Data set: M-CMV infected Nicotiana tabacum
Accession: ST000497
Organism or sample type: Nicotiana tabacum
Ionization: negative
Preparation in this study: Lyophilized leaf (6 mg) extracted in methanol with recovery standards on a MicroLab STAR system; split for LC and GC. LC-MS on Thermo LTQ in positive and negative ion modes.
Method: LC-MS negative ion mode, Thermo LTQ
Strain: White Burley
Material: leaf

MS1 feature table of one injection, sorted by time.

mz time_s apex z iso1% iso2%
220.3 362 1.5e3 - - -
957.7 362 1.4e3 - - -
625.1 362 1.3e3 - - -
639.6 362 1.2e3 - - -
921.4 362 8.4e2 - - -
950.0 362 8.1e2 - - -
411.6 363 3.4e3 - - -
703.0 363 2.8e3 - - -
861.4 363 2.7e3 - - -
729.8 363 2.1e3 - - -
730.9 363 2.0e3 - - -
431.6 363 2.0e3 - - -
412.6 363 1.9e3 - - -
913.4 363 1.8e3 - - -
735.8 363 1.5e3 - - -
278.4 363 1.4e3 - - -
895.5 363 1.3e3 - - -
917.8 363 1.3e3 - - -
222.2 363 1.0e3 - - -
767.6 363 9.8e2 - - -
710.6 363 4.8e3 - - -
389.0 363 3.2e3 - - -
778.8 363 2.8e3 - - -
567.7 363 1.9e3 - - -
542.0 363 1.8e3 - - -
676.9 363 1.5e3 - - -
954.5 363 1.4e3 - - -
930.4 363 1.3e3 - - -
685.7 363 1.3e3 - - -
156.2 363 1.3e3 - - -
973.6 363 1.2e3 - - -
511.1 363 9.8e2 - - -
206.3 363 8.1e2 - - -
423.5 364 4.8e3 - - -
485.0 364 4.0e3 - - -
371.4 364 2.7e3 - - -
698.6 364 2.1e3 - - -
919.7 364 1.4e3 - - -
244.2 364 1.3e3 - - -
387.2 364 1.1e3 - - -
829.6 364 4.0e3 - - -
859.3 364 3.1e3 - - -
484.6 364 2.0e3 - - -
464.0 364 1.9e3 - - -
780.4 364 1.9e3 - - -
856.1 364 1.9e3 - - -
408.9 364 1.7e3 - - -
690.9 364 1.5e3 - - -
654.9 364 1.5e3 - - -
441.5 364 1.4e3 - - -
642.9 364 1.3e3 - - -
920.8 365 4.2e3 - - -
464.5 365 3.1e3 - - -
793.7 365 2.5e3 - - -
800.7 365 1.2e3 - - -
142.0 365 1.2e3 - - -
203.1 365 1.0e3 - - -
192.1 365 9.5e2 - - -
350.8 365 4.3e3 - - -
638.6 365 2.6e3 - - -
190.3 365 2.5e3 - - -
920.5 365 2.4e3 - - -
757.7 365 2.1e3 - - -
942.9 365 2.0e3 - - -
349.5 365 1.7e3 - - -
384.9 365 1.6e3 - - -
955.0 365 1.5e3 - - -
545.6 365 1.3e3 - - -
466.6 365 1.2e3 - - -
677.7 365 1.0e3 - - -
486.0 365 9.1e2 - - -
637.2 365 4.5e3 - - -
477.5 365 3.2e3 - - -
364.5 365 3.0e3 - - -
223.1 365 2.3e3 - - -
439.8 365 2.3e3 - - -
399.4 365 2.3e3 - - -
801.5 365 2.1e3 - - -
485.4 365 2.0e3 - - -
848.3 365 1.9e3 - - -
535.0 365 1.7e3 - - -
664.8 365 1.7e3 - - -
934.0 365 1.7e3 - - -
902.6 365 1.6e3 - - -
808.6 365 1.5e3 - - -
413.1 365 1.5e3 - - -
365.5 365 1.2e3 - - -
86.1 365 1.2e3 - - -
233.3 365 1.1e3 - - -
414.2 365 8.9e2 - - -
291.5 365 7.7e2 - - -
418.5 366 2.8e3 - - -
611.3 366 1.7e3 - - -
928.5 366 1.6e3 - - -
397.5 366 1.5e3 - - -
609.6 366 1.5e3 - - -
421.6 366 1.5e3 - - -
672.8 366 1.3e3 - - -
857.2 366 1.2e3 - - -
931.3 366 1.1e3 - - -
